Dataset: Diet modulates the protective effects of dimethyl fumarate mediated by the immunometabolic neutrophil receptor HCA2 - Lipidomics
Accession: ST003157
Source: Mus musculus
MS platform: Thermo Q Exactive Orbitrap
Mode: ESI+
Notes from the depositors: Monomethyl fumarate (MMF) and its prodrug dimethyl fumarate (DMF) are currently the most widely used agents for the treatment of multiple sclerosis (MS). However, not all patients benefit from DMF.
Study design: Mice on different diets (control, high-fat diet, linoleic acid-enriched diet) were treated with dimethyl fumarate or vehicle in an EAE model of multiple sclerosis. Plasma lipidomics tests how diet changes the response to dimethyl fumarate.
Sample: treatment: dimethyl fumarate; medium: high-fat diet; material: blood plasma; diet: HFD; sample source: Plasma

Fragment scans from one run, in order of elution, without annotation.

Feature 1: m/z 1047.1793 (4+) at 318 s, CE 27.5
Mz 309.2793 Int 1000
Mz 310.2817 Int 158
Mz 1598.2229 Int 133
Mz 1179.4406 Int 132
Mz 755.8122 Int 109
Mz 394.0226 Int 102
Mz 321.5843 Int 80

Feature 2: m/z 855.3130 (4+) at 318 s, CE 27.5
Mz 309.2803 Int 1000
Mz 310.2829 Int 188
Mz 470.8803 Int 71
Mz 307.2639 Int 71
Mz 591.6882 Int 66

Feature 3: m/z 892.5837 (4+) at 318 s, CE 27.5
Mz 309.2808 Int 1000
Mz 310.2850 Int 288
Mz 2984.0547 Int 155
Mz 857.5495 Int 155
Mz 2134.5090 Int 153
Mz 1379.2040 Int 144
Mz 283.2655 Int 134
Mz 730.1207 Int 127
Mz 548.3575 Int 120
Mz 399.5802 Int 112
Mz 268.3618 Int 98

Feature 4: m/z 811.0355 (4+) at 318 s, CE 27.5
Mz 309.2792 Int 1000
Mz 307.2641 Int 184
Mz 310.2842 Int 141
Mz 2974.2869 Int 134
Mz 1217.5089 Int 131
Mz 2364.3699 Int 129
Mz 1195.2661 Int 126
Mz 2702.7417 Int 124
Mz 679.8198 Int 115
Mz 306.5993 Int 78

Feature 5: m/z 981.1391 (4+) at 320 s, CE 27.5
Mz 309.2794 Int 1000
Mz 310.2818 Int 240
Mz 371.2274 Int 83
Mz 615.8320 Int 73
Mz 1597.1703 Int 71
Mz 736.5787 Int 66
Mz 1015.3318 Int 64
Mz 327.2024 Int 60
Mz 283.1747 Int 59
Mz 792.4995 Int 56
Mz 355.7027 Int 51
Mz 321.9392 Int 48

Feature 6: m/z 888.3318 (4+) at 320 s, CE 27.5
Mz 309.2794 Int 1000
Mz 310.2820 Int 167
Mz 3550.5164 Int 120
Mz 2531.1926 Int 118
Mz 1925.3740 Int 114
Mz 1731.4668 Int 89
Mz 1362.7413 Int 84
Mz 694.3826 Int 84
Mz 1466.0348 Int 80
Mz 391.7269 Int 79
Mz 944.3000 Int 79
Mz 590.7299 Int 69
Mz 283.2647 Int 67
Mz 257.9740 Int 60

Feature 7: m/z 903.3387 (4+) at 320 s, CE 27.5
Mz 309.2796 Int 1000
Mz 310.2840 Int 169
Mz 1149.0651 Int 158
Mz 1002.2924 Int 140

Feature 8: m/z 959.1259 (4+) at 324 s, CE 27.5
Mz 309.2793 Int 1000
Mz 310.2836 Int 265
Mz 693.4000 Int 83
Mz 1361.3069 Int 67
Mz 327.2024 Int 66
Mz 742.2385 Int 65
Mz 910.4558 Int 65
Mz 415.2562 Int 59
Mz 497.4161 Int 57
Mz 309.3143 Int 53
Mz 283.1759 Int 52
Mz 371.2306 Int 51
Mz 312.7132 Int 46
Mz 292.1386 Int 46

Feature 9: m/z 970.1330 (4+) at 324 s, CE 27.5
Mz 309.2793 Int 1000
Mz 310.2825 Int 282
Mz 2092.8257 Int 76
Mz 1240.4762 Int 72
Mz 1128.3445 Int 65
Mz 283.2611 Int 57
Mz 283.1757 Int 56
Mz 384.8441 Int 50
Mz 286.4922 Int 45

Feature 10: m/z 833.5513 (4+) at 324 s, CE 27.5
Mz 309.2791 Int 1000
Mz 310.2829 Int 216
Mz 2588.8049 Int 69
Mz 307.2649 Int 61
Mz 1877.1399 Int 56
Mz 1056.3716 Int 54
Mz 953.9106 Int 52
Mz 846.7703 Int 52
Mz 336.7214 Int 47
Mz 741.9730 Int 47
Mz 608.3403 Int 44
Mz 311.2875 Int 43
Mz 230.9816 Int 32

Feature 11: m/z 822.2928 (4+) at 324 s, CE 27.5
Mz 309.2792 Int 1000
Mz 310.2823 Int 193
Mz 307.2644 Int 108
Mz 2927.0986 Int 107
Mz 1993.5848 Int 106
Mz 1068.6691 Int 102
Mz 923.3423 Int 92
Mz 1593.3727 Int 89
Mz 1056.1663 Int 83
Mz 545.9534 Int 72
Mz 487.6928 Int 69
Mz 597.1962 Int 68
Mz 247.3144 Int 58

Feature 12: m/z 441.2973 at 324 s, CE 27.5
Mz 441.2974 Int 1000
Mz 91.9534 Int 271
Mz 315.1542 Int 257
Mz 122.8444 Int 193
Mz 413.7607 Int 184
Mz 91.9483 Int 180
Mz 248.1909 Int 171
Mz 140.1124 Int 153

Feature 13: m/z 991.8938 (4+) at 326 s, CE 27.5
Mz 309.2794 Int 1000
Mz 310.2833 Int 134
Mz 3166.4875 Int 73
Mz 548.8509 Int 51
Mz 424.2231 Int 50
Mz 459.2803 Int 46
Mz 303.3566 Int 40

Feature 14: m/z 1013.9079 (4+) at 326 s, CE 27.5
Mz 309.2796 Int 1000
Mz 310.2840 Int 158
Mz 371.2331 Int 84
Mz 605.1927 Int 71
Mz 405.7856 Int 67
Mz 327.2031 Int 65

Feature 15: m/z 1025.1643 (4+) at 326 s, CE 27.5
Mz 309.2795 Int 1000
Mz 310.2836 Int 239
Mz 3202.7190 Int 104
Mz 968.7173 Int 96
Mz 1587.2469 Int 83
Mz 1399.1007 Int 83
Mz 1162.2318 Int 79
Mz 371.2325 Int 78
Mz 634.8564 Int 75
Mz 286.3742 Int 70
Mz 327.5917 Int 57

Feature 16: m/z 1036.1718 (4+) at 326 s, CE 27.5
Mz 309.2790 Int 1000
Mz 310.2843 Int 291
Mz 3939.0359 Int 190
Mz 2612.7351 Int 181
Mz 2595.4985 Int 162
Mz 1073.0703 Int 160
Mz 1757.9937 Int 134
Mz 785.9545 Int 108
Mz 492.7407 Int 107
Mz 407.2415 Int 103
Mz 327.2023 Int 103
Mz 433.3479 Int 98
Mz 305.0823 Int 84

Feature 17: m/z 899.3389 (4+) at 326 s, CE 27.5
Mz 309.2797 Int 1000
Mz 2286.9019 Int 113
Mz 310.2838 Int 112
Mz 850.1984 Int 92
Mz 680.3610 Int 85
Mz 648.0602 Int 84
Mz 559.0392 Int 84
Mz 925.3846 Int 83
Mz 877.1556 Int 81
Mz 283.1740 Int 78
Mz 424.4726 Int 72
Mz 322.2752 Int 66

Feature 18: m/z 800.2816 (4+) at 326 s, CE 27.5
Mz 309.2795 Int 1000
Mz 310.2845 Int 259
Mz 1113.2443 Int 113
Mz 307.2651 Int 106
Mz 1817.7220 Int 106
Mz 1222.0278 Int 104
Mz 233.3485 Int 77
Mz 415.2455 Int 73
Mz 280.1539 Int 64

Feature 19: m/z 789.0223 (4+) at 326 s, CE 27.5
Mz 309.2793 Int 1000
Mz 310.2836 Int 299
Mz 307.2646 Int 162
Mz 537.5986 Int 151
Mz 760.9813 Int 140
Mz 379.4065 Int 124
Mz 259.8156 Int 103
Mz 345.3280 Int 96
Mz 452.6844 Int 91
Mz 221.0958 Int 87
Mz 253.9782 Int 86
Mz 239.7020 Int 83

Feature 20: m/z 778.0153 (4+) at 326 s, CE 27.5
Mz 309.2800 Int 1000
Mz 2381.3608 Int 328
Mz 2036.5927 Int 243
Mz 2122.6797 Int 229
Mz 788.4529 Int 213
Mz 838.9891 Int 212
Mz 901.2016 Int 208
Mz 711.9553 Int 194
Mz 888.7589 Int 193
Mz 226.5638 Int 183
Mz 359.3590 Int 173
Mz 552.8314 Int 169
Mz 337.8133 Int 156
Mz 252.1118 Int 145

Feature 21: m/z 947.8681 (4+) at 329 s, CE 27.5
Mz 309.2796 Int 1000
Mz 310.2831 Int 189
Mz 371.2307 Int 101
Mz 611.2424 Int 83
Mz 2624.5596 Int 79
Mz 2042.5490 Int 59
Mz 1516.0048 Int 57
Mz 748.2626 Int 53
Mz 327.2060 Int 52
Mz 850.8798 Int 50
Mz 702.3585 Int 47
Mz 654.0799 Int 46
Mz 283.1797 Int 44

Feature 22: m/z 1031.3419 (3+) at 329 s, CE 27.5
Mz 309.2803 Int 1000
Mz 307.2650 Int 223
Mz 310.2845 Int 216
Mz 396.3820 Int 177
Mz 584.5664 Int 153
Mz 684.0768 Int 148
Mz 242.7788 Int 130

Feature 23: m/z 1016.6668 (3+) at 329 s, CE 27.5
Mz 309.2801 Int 1000
Mz 2130.6477 Int 263
Mz 2271.5469 Int 239
Mz 310.2834 Int 218
Mz 542.9744 Int 203
Mz 1306.1506 Int 193
Mz 970.1265 Int 181
Mz 799.9173 Int 160
Mz 454.7310 Int 151
Mz 307.2660 Int 150
Mz 534.7313 Int 146
Mz 252.8375 Int 145
Mz 397.1490 Int 144
Mz 305.4302 Int 138

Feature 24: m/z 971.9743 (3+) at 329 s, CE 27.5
Mz 309.2796 Int 1000
Mz 307.2641 Int 253
Mz 310.2826 Int 202
Mz 1432.6278 Int 166
Mz 835.3443 Int 160
Mz 1730.5325 Int 159
Mz 508.7200 Int 158
Mz 535.9773 Int 128
Mz 339.5329 Int 123
Mz 336.8896 Int 113

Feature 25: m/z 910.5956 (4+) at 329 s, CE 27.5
Mz 309.2798 Int 1000
Mz 310.2822 Int 199
Mz 444.1389 Int 140
Mz 3179.7981 Int 135
Mz 1489.5458 Int 119
Mz 1617.4116 Int 118
Mz 550.5087 Int 113
Mz 1266.8606 Int 107
Mz 401.4492 Int 86
Mz 250.0241 Int 84

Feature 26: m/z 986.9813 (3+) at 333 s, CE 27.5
Mz 309.2795 Int 1000
Mz 307.2645 Int 317
Mz 310.2840 Int 182
Mz 514.1575 Int 158
Mz 1268.5657 Int 142
Mz 931.8048 Int 140
Mz 470.5285 Int 130
Mz 463.4329 Int 115
Mz 309.5908 Int 108

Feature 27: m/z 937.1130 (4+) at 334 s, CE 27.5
Mz 309.2797 Int 1000
Mz 310.2821 Int 305
Mz 283.1753 Int 75
Mz 2538.4473 Int 59
Mz 825.4067 Int 54
Mz 353.3075 Int 47
Mz 533.1403 Int 43
Mz 421.0673 Int 43
Mz 371.2305 Int 39
Mz 270.8054 Int 34
Mz 266.0538 Int 32

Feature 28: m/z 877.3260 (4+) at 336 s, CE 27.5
Mz 309.2799 Int 1000
Mz 310.2826 Int 176
Mz 2531.7178 Int 125
Mz 2993.2942 Int 110
Mz 1765.2191 Int 108
Mz 2651.2378 Int 106
Mz 578.2503 Int 78
Mz 317.4557 Int 65

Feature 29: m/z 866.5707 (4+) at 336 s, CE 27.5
Mz 309.2795 Int 1000
Mz 310.2839 Int 196
Mz 1311.6506 Int 73
Mz 2863.6494 Int 72
Mz 1144.1735 Int 63
Mz 371.9426 Int 60
Mz 542.5134 Int 57
Mz 266.1310 Int 48

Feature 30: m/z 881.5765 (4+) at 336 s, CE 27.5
Mz 309.2791 Int 1000
Mz 310.2850 Int 185
Mz 2898.0115 Int 155
Mz 2850.7791 Int 130
Mz 508.6330 Int 125
Mz 852.9756 Int 123
Mz 1326.2754 Int 116
Mz 371.2296 Int 104
Mz 451.8068 Int 95
Mz 283.2633 Int 95
Mz 284.5684 Int 93

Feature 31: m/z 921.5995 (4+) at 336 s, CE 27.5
Mz 309.2792 Int 1000
Mz 310.2822 Int 171
Mz 1816.5620 Int 119
Mz 1495.1084 Int 119
Mz 1104.8861 Int 108
Mz 1596.9237 Int 105
Mz 388.3793 Int 75

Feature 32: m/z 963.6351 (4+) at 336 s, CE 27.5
Mz 309.2799 Int 1000
Mz 283.2644 Int 430
Mz 310.2825 Int 348
Mz 2548.2778 Int 252
Mz 2152.6956 Int 227
Mz 1761.0681 Int 224
Mz 1672.3212 Int 207
Mz 667.1921 Int 183
Mz 531.7463 Int 167
Mz 369.9612 Int 142
Mz 403.7309 Int 134

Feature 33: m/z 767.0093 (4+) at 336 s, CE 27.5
Mz 309.2788 Int 1000
Mz 508.7114 Int 253
Mz 1534.9983 Int 198
Mz 1274.3409 Int 191
Mz 307.2652 Int 175
Mz 763.1644 Int 167
Mz 480.9249 Int 164
Mz 563.4800 Int 163
Mz 259.0528 Int 115
Mz 281.5422 Int 114
Mz 225.2406 Int 112

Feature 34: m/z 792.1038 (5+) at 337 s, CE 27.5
Mz 309.2797 Int 1000
Mz 1921.0648 Int 331
Mz 2839.3059 Int 323
Mz 2982.3213 Int 296
Mz 2936.8279 Int 281
Mz 1273.8029 Int 278
Mz 3413.7556 Int 273
Mz 1162.1450 Int 257
Mz 2246.2849 Int 253
Mz 478.9755 Int 247
Mz 363.6726 Int 213
Mz 310.2830 Int 191
Mz 282.5621 Int 182

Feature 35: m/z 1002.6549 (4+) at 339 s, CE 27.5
Mz 309.2791 Int 1000
Mz 310.2828 Int 203
Mz 307.2642 Int 94
Mz 1871.0902 Int 76
Mz 1324.5029 Int 65
Mz 2852.3657 Int 64
Mz 1910.5970 Int 60
Mz 516.3577 Int 55
Mz 665.8659 Int 50
Mz 353.3109 Int 47
Mz 309.3142 Int 46

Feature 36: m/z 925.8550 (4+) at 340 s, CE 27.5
Mz 309.2800 Int 1000
Mz 337.2744 Int 620
Mz 310.2834 Int 154
Mz 1861.9160 Int 71
Mz 1802.9994 Int 71
Mz 2915.8638 Int 65
Mz 283.1763 Int 59
Mz 1207.2782 Int 56
Mz 614.3837 Int 50
Mz 442.8588 Int 44
Mz 283.2666 Int 40
Mz 371.2299 Int 38
Mz 366.0882 Int 37

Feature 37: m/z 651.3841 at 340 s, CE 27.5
Mz 651.3865 Int 1000
Mz 223.0203 Int 113
Mz 91.9523 Int 79
Mz 116.9929 Int 71
Mz 104.9927 Int 64
Mz 132.9882 Int 61
Mz 62.9822 Int 57
Mz 457.9385 Int 32
Mz 150.8391 Int 31
Mz 452.1395 Int 30
Mz 112.0737 Int 26

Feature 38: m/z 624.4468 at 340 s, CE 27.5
Mz 91.9506 Int 1000
Mz 165.0914 Int 604
Mz 508.5454 Int 326
Mz 508.6217 Int 289
Mz 616.8950 Int 252
Mz 268.1353 Int 225
Mz 468.2595 Int 224
Mz 616.5495 Int 218
Mz 102.0019 Int 198

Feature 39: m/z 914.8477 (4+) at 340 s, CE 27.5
Mz 309.2796 Int 1000
Mz 310.2835 Int 141
Mz 327.2025 Int 81
Mz 2789.5671 Int 76
Mz 2585.2695 Int 68
Mz 1358.2722 Int 66
Mz 697.4982 Int 57
Mz 843.1172 Int 56
Mz 283.2638 Int 52
Mz 406.3273 Int 50
Mz 259.8186 Int 44

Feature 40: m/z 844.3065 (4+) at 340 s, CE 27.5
Mz 309.2796 Int 1000
Mz 310.2829 Int 122
Mz 785.4854 Int 84
Mz 2969.5476 Int 77
Mz 661.4869 Int 67
Mz 2394.4082 Int 65
Mz 2209.9673 Int 64
Mz 810.1579 Int 61
Mz 717.7086 Int 60
Mz 1524.1533 Int 60
Mz 239.1501 Int 55
Mz 926.8604 Int 54
Mz 664.6104 Int 54
Mz 247.2419 Int 52

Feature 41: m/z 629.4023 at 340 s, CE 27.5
Mz 199.0220 Int 1000
Mz 91.9516 Int 600
Mz 410.2439 Int 176
Mz 184.0742 Int 173
Mz 181.0114 Int 161
Mz 582.2686 Int 145
Mz 413.7237 Int 136
Mz 449.7774 Int 126
Mz 344.9144 Int 119
Mz 273.0636 Int 114
Mz 257.0120 Int 111

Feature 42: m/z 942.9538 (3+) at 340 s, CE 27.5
Mz 309.2793 Int 1000
Mz 307.2657 Int 218
Mz 2482.8174 Int 138
Mz 464.7508 Int 111
Mz 938.3400 Int 105
Mz 1256.1936 Int 96
Mz 379.0597 Int 92
Mz 309.3097 Int 88
Mz 359.1189 Int 88
Mz 276.6512 Int 86
Mz 310.2835 Int 80
Mz 366.5679 Int 77
Mz 347.9784 Int 75
Mz 290.8376 Int 70

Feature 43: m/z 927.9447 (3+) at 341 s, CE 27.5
Mz 309.2802 Int 1000
Mz 307.2633 Int 220
Mz 508.5859 Int 214
Mz 857.6666 Int 194
Mz 1963.3135 Int 179
Mz 737.9128 Int 166
Mz 1300.6672 Int 165
Mz 310.2818 Int 149
Mz 786.6917 Int 141
Mz 619.7027 Int 140
Mz 1059.1375 Int 139
Mz 309.5422 Int 133
Mz 277.6891 Int 106
Mz 232.6362 Int 103

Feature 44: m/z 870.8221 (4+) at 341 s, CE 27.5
Mz 309.2794 Int 1000
Mz 310.2831 Int 161
Mz 3225.7002 Int 116
Mz 283.2635 Int 101
Mz 1271.1185 Int 101
Mz 519.1435 Int 73
Mz 371.7269 Int 70
Mz 436.1668 Int 69

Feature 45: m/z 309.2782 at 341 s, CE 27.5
Mz 91.9501 Int 1000
Mz 148.0437 Int 557
Mz 98.9428 Int 526
Mz 101.1125 Int 521

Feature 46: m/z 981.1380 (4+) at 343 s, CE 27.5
Mz 309.2794 Int 1000
Mz 310.2840 Int 201
Mz 2258.7893 Int 89
Mz 1323.9850 Int 85
Mz 1443.9358 Int 81
Mz 724.6379 Int 80
Mz 371.2291 Int 79
Mz 1337.1482 Int 79
Mz 309.3099 Int 77
Mz 599.8947 Int 73
Mz 719.3448 Int 68
Mz 367.9809 Int 66
Mz 320.5955 Int 57

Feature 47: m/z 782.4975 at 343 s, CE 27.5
Mz 782.4990 Int 1000
Mz 184.0743 Int 340
Mz 89.0599 Int 126
Mz 91.9542 Int 77
Mz 309.2786 Int 70
Mz 508.3478 Int 63
Mz 91.9483 Int 63
Mz 86.9440 Int 57
Mz 133.0866 Int 46
Mz 485.0347 Int 41
Mz 547.1812 Int 40
Mz 184.8332 Int 40
Mz 642.9699 Int 38
Mz 646.7149 Int 38

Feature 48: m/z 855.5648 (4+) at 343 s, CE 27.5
Mz 309.2795 Int 1000
Mz 310.2831 Int 335
Mz 651.3869 Int 225
Mz 2011.4531 Int 51
Mz 1333.5347 Int 51
Mz 307.2639 Int 48
Mz 443.6326 Int 48
Mz 1411.3424 Int 48
Mz 661.4865 Int 46
Mz 838.9482 Int 44
Mz 379.3607 Int 41
Mz 245.3084 Int 38
Mz 346.2482 Int 37
Mz 253.2252 Int 35

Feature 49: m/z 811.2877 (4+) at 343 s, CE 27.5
Mz 309.2801 Int 1000
Mz 310.2828 Int 159
Mz 3176.9719 Int 61
Mz 2468.0059 Int 61
Mz 1612.7317 Int 58
Mz 307.2632 Int 52
Mz 342.5944 Int 36
Mz 284.4825 Int 33

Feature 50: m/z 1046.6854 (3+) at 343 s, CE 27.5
Mz 309.2798 Int 1000
Mz 310.2838 Int 172
Mz 1878.9862 Int 124
Mz 1977.5002 Int 119
Mz 598.3042 Int 95
Mz 250.9745 Int 93
Mz 401.4726 Int 81
Mz 376.3181 Int 79
Mz 327.7207 Int 76

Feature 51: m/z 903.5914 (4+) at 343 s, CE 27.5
Mz 309.2796 Int 1000
Mz 310.2838 Int 153
Mz 783.5092 Int 107
Mz 375.5044 Int 101
Mz 1456.3580 Int 93
Mz 452.5426 Int 80
Mz 473.1025 Int 71
Mz 275.7334 Int 65

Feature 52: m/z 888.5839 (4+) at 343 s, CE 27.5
Mz 309.2800 Int 1000
Mz 310.2828 Int 201
Mz 3313.6123 Int 110
Mz 1204.3843 Int 79
Mz 257.7805 Int 53

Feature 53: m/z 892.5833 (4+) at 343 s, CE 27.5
Mz 309.2799 Int 1000
Mz 585.4517 Int 90
Mz 842.3947 Int 82
Mz 310.2852 Int 80
Mz 283.2652 Int 77
Mz 490.6395 Int 70
Mz 327.0085 Int 69
Mz 292.9682 Int 68
Mz 357.0960 Int 66
Mz 369.6955 Int 63
Mz 336.4578 Int 63

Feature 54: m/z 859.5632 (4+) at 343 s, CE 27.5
Mz 309.2794 Int 1000
Mz 310.2816 Int 234
Mz 283.2636 Int 213
Mz 1332.0443 Int 155
Mz 1462.4724 Int 151
Mz 681.3822 Int 130
Mz 563.5648 Int 129
Mz 316.9936 Int 121
Mz 581.7763 Int 120
Mz 302.2697 Int 119
Mz 257.1266 Int 103
Mz 273.9140 Int 95

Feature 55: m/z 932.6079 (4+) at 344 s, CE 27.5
Mz 309.2796 Int 1000
Mz 782.5009 Int 751
Mz 310.2831 Int 148
Mz 2868.7185 Int 148
Mz 1849.1487 Int 139
Mz 284.3362 Int 83
Mz 268.1271 Int 76

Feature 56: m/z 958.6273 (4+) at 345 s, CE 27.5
Mz 309.2795 Int 1000
Mz 310.2827 Int 195
Mz 307.2638 Int 77
Mz 3088.1694 Int 59
Mz 415.2541 Int 56
Mz 1999.5597 Int 51
Mz 283.1745 Int 49
Mz 308.2676 Int 45
Mz 643.0922 Int 42
Mz 327.2029 Int 41
Mz 338.3032 Int 34

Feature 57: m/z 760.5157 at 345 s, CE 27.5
Mz 148.0043 Int 1000
Mz 502.2612 Int 180
Mz 184.0741 Int 61
Mz 395.2567 Int 58
Mz 520.2706 Int 49
Mz 89.0601 Int 39
Mz 484.2519 Int 34
Mz 133.0859 Int 23
Mz 314.0230 Int 22
Mz 376.2622 Int 20

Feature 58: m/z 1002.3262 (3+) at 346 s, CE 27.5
Mz 309.2795 Int 1000
Mz 310.2826 Int 176
Mz 307.2638 Int 87
Mz 1453.3810 Int 74
Mz 721.8737 Int 67
Mz 624.5859 Int 56
Mz 356.8979 Int 48
Mz 211.4838 Int 39
Mz 211.9891 Int 38

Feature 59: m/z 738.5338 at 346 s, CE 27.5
Mz 89.0600 Int 1000
Mz 91.9540 Int 744
Mz 133.0864 Int 639
Mz 309.2786 Int 494
Mz 610.4008 Int 381
Mz 627.2164 Int 360
Mz 594.8646 Int 346
Mz 366.7344 Int 338
Mz 53.9198 Int 314
Mz 87.0446 Int 302
Mz 149.9801 Int 298

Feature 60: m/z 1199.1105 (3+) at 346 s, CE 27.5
Mz 309.2807 Int 1000
Mz 1599.3143 Int 410
Mz 2012.4344 Int 368
Mz 1487.2036 Int 287
Mz 701.0920 Int 272
Mz 279.0417 Int 189

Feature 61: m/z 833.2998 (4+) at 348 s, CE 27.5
Mz 309.2795 Int 1000
Mz 310.2827 Int 155
Mz 283.1797 Int 47
Mz 429.4127 Int 45
Mz 318.6619 Int 39

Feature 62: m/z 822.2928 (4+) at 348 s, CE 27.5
Mz 309.2795 Int 1000
Mz 310.2836 Int 125
Mz 763.4878 Int 63
Mz 1290.6637 Int 52
Mz 505.1717 Int 45
Mz 381.6480 Int 44
Mz 283.1759 Int 44
Mz 532.2064 Int 43
Mz 376.7238 Int 39
Mz 356.3855 Int 37
Mz 271.8013 Int 36

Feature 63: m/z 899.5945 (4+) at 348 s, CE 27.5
Mz 309.2795 Int 1000
Mz 310.2828 Int 171
Mz 283.1756 Int 66
Mz 1921.1698 Int 65
Mz 1836.2325 Int 63
Mz 720.6860 Int 61
Mz 508.4762 Int 60
Mz 588.9906 Int 60
Mz 623.0358 Int 49
Mz 264.2401 Int 38

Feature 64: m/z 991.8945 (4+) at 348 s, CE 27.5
Mz 309.2795 Int 1000
Mz 637.1978 Int 180
Mz 1990.5204 Int 179
Mz 2352.8687 Int 160
Mz 310.2841 Int 143
Mz 1018.7158 Int 136
Mz 563.8557 Int 133
Mz 525.6422 Int 130
Mz 298.7762 Int 123
Mz 358.5847 Int 107
Mz 289.5225 Int 104

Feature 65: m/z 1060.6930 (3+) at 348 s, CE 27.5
Mz 309.2794 Int 1000
Mz 3019.5730 Int 255
Mz 2415.6653 Int 233
Mz 1023.4526 Int 226
Mz 270.8657 Int 193
Mz 286.7213 Int 175
Mz 415.6879 Int 156
Mz 255.5280 Int 156

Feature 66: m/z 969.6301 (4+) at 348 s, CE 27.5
Mz 309.2801 Int 1000
Mz 310.2830 Int 215
Mz 1987.4150 Int 182
Mz 3052.9021 Int 176
Mz 1276.1492 Int 144
Mz 1213.4480 Int 142
Mz 309.9094 Int 126
Mz 694.0681 Int 121
Mz 269.9478 Int 92

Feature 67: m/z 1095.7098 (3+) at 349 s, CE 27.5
Mz 309.2806 Int 1000
Mz 3212.5342 Int 377
Mz 1070.3011 Int 296
Mz 619.8477 Int 295
Mz 444.4810 Int 270
Mz 321.7922 Int 224
Mz 287.5388 Int 215
Mz 338.5858 Int 214

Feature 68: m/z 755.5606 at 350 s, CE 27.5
Mz 89.0601 Int 1000
Mz 91.9529 Int 890
Mz 133.0867 Int 532
Mz 376.8727 Int 443
Mz 473.1832 Int 429
Mz 488.3250 Int 414
Mz 256.0339 Int 387
Mz 57.9209 Int 336

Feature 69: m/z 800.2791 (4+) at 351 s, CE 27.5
Mz 309.2796 Int 1000
Mz 310.2831 Int 121
Mz 2448.1863 Int 78
Mz 2988.2188 Int 72
Mz 2069.2727 Int 71
Mz 1568.2230 Int 68
Mz 1346.2283 Int 68
Mz 283.2644 Int 66
Mz 1160.8052 Int 63
Mz 823.1640 Int 61
Mz 360.0268 Int 57
Mz 414.3860 Int 53
Mz 265.2561 Int 47
Mz 409.1420 Int 46

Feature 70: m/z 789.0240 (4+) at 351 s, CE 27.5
Mz 309.2798 Int 1000
Mz 310.2823 Int 153
Mz 693.5601 Int 60
Mz 283.2651 Int 58
Mz 342.2126 Int 53
Mz 476.9637 Int 52
Mz 324.0168 Int 43

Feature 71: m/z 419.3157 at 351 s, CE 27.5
Mz 91.9515 Int 1000
Mz 307.1095 Int 548
Mz 363.1734 Int 321
Mz 251.0466 Int 213
Mz 57.0707 Int 118

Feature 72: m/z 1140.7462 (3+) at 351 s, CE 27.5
Mz 309.2808 Int 1000
Mz 3385.4004 Int 342
Mz 613.9073 Int 304
Mz 455.7516 Int 278
Mz 514.3398 Int 273
Mz 267.6549 Int 238
Mz 506.2390 Int 227
Mz 357.4400 Int 207
Mz 282.4990 Int 188
Mz 245.1670 Int 181

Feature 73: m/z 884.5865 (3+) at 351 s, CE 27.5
Mz 309.2796 Int 1000
Mz 2118.5918 Int 177
Mz 2041.7856 Int 169
Mz 1549.1274 Int 168
Mz 1887.3654 Int 167
Mz 674.6616 Int 162
Mz 1464.9380 Int 155
Mz 502.1394 Int 150
Mz 653.5747 Int 138
Mz 436.4837 Int 135
Mz 673.7703 Int 134
Mz 482.2163 Int 127
Mz 648.9661 Int 121
Mz 307.2608 Int 115

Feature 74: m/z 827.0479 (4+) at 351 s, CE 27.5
Mz 309.2791 Int 1000
Mz 283.2636 Int 318
Mz 310.2841 Int 162
Mz 867.4048 Int 120
Mz 373.9144 Int 103
Mz 381.8421 Int 93
Mz 241.7744 Int 87
Mz 280.5030 Int 87
Mz 284.2701 Int 86
Mz 302.3817 Int 84
Mz 284.5186 Int 81

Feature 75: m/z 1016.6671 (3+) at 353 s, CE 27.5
Mz 309.2787 Int 1000
Mz 508.5060 Int 159
Mz 310.2821 Int 130
Mz 1606.6829 Int 129
Mz 996.8981 Int 115
Mz 762.9154 Int 102
Mz 276.6421 Int 101
Mz 570.2628 Int 97
Mz 827.7415 Int 95
Mz 402.7863 Int 93
Mz 353.4373 Int 83
Mz 446.0717 Int 83
Mz 240.5957 Int 74
Mz 266.0732 Int 74

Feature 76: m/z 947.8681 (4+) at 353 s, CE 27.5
Mz 309.2795 Int 1000
Mz 3022.9072 Int 182
Mz 636.3096 Int 117
Mz 440.3468 Int 114
Mz 335.7571 Int 107
Mz 287.2731 Int 98
Mz 297.4558 Int 93
Mz 310.2840 Int 92

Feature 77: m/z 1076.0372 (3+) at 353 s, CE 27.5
Mz 309.2789 Int 1000
Mz 2371.9810 Int 140
Mz 310.2858 Int 132
Mz 2893.8472 Int 129
Mz 886.4974 Int 108
Mz 742.4769 Int 102
Mz 943.2096 Int 100

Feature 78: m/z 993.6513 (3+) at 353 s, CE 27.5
Mz 309.2791 Int 1000
Mz 283.2635 Int 507
Mz 2375.6685 Int 339
Mz 877.4024 Int 297
Mz 776.6957 Int 293
Mz 508.2299 Int 285
Mz 1443.5345 Int 280
Mz 508.2986 Int 261
Mz 539.5679 Int 252
Mz 771.0298 Int 250
Mz 1246.7847 Int 247
Mz 495.9106 Int 241
Mz 490.3601 Int 239
Mz 541.7338 Int 225

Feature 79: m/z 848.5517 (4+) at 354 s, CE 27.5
Mz 309.2804 Int 1000
Mz 310.2826 Int 215
Mz 2579.9070 Int 191
Mz 2460.2209 Int 177
Mz 1517.9045 Int 161
Mz 330.0795 Int 119
Mz 255.5758 Int 103

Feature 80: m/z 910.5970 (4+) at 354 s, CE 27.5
Mz 309.2792 Int 1000
Mz 1619.9109 Int 173
Mz 310.2835 Int 158
Mz 904.7974 Int 133
Mz 283.2633 Int 104
Mz 341.1730 Int 96
Mz 349.5439 Int 94
Mz 265.2541 Int 80

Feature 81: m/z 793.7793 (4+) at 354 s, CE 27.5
Mz 309.2808 Int 1000
Mz 283.2641 Int 568
Mz 982.7910 Int 217
Mz 586.6511 Int 182
Mz 448.0903 Int 160
Mz 357.0742 Int 152

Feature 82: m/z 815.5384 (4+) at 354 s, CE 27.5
Mz 309.2809 Int 1000
Mz 283.2642 Int 393
Mz 316.8768 Int 143
Mz 260.2153 Int 116

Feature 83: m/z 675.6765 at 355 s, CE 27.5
Mz 184.0739 Int 1000
Mz 91.9521 Int 572
Mz 338.3437 Int 488
Mz 185.0781 Int 411
Mz 321.3158 Int 309
Mz 111.1168 Int 224
Mz 303.3061 Int 201
Mz 630.9255 Int 196
Mz 224.0768 Int 191
Mz 463.5659 Int 167
Mz 364.0695 Int 167
Mz 85.0496 Int 164
Mz 135.1168 Int 157

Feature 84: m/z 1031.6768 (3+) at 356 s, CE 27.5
Mz 309.2793 Int 1000
Mz 310.2835 Int 178
Mz 1594.7850 Int 67
Mz 464.8335 Int 62
Mz 818.4697 Int 57
Mz 667.5476 Int 53
Mz 597.4756 Int 47
Mz 280.3096 Int 41

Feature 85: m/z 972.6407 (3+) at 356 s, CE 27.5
Mz 309.2794 Int 1000
Mz 310.2836 Int 84
Mz 2344.7993 Int 81
Mz 1311.7113 Int 71
Mz 2600.4143 Int 71
Mz 307.2648 Int 62
Mz 218.9740 Int 53
Mz 409.1954 Int 49
Mz 213.5425 Int 48
Mz 242.9344 Int 41

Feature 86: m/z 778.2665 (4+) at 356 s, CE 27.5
Mz 309.2793 Int 1000
Mz 310.2832 Int 135
Mz 2215.2825 Int 86
Mz 2713.8638 Int 72
Mz 1818.8557 Int 71
Mz 1419.1680 Int 71
Mz 2489.3091 Int 67
Mz 441.3035 Int 59
Mz 828.6295 Int 56

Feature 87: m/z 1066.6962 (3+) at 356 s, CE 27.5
Mz 309.2814 Int 1000
Mz 904.3176 Int 314
Mz 681.5774 Int 312
Mz 676.4564 Int 309
Mz 467.3372 Int 290
Mz 557.0718 Int 275
Mz 243.8775 Int 271
Mz 378.5977 Int 257
Mz 481.0578 Int 255

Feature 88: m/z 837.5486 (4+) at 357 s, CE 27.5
Mz 309.2799 Int 1000
Mz 2041.6832 Int 192
Mz 1231.4354 Int 176
Mz 792.4117 Int 170
Mz 310.2802 Int 140
Mz 425.2227 Int 140
Mz 382.3855 Int 132
Mz 269.4106 Int 122
Mz 232.5776 Int 107

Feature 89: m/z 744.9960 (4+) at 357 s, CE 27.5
Mz 309.2792 Int 1000
Mz 2135.4048 Int 264
Mz 625.3376 Int 208
Mz 790.4056 Int 198
Mz 634.1066 Int 188
Mz 482.4958 Int 171
Mz 340.6947 Int 168
Mz 257.6236 Int 139
Mz 238.2444 Int 130

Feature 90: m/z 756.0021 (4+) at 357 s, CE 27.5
Mz 309.2804 Int 1000
Mz 2708.6824 Int 214
Mz 1037.6915 Int 161
Mz 482.6375 Int 149
Mz 300.8963 Int 117

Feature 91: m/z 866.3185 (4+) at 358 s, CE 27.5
Mz 309.2792 Int 1000
Mz 310.2836 Int 172
Mz 3340.8071 Int 98
Mz 1080.1161 Int 85
Mz 991.4925 Int 82
Mz 1022.1721 Int 81
Mz 266.2957 Int 57
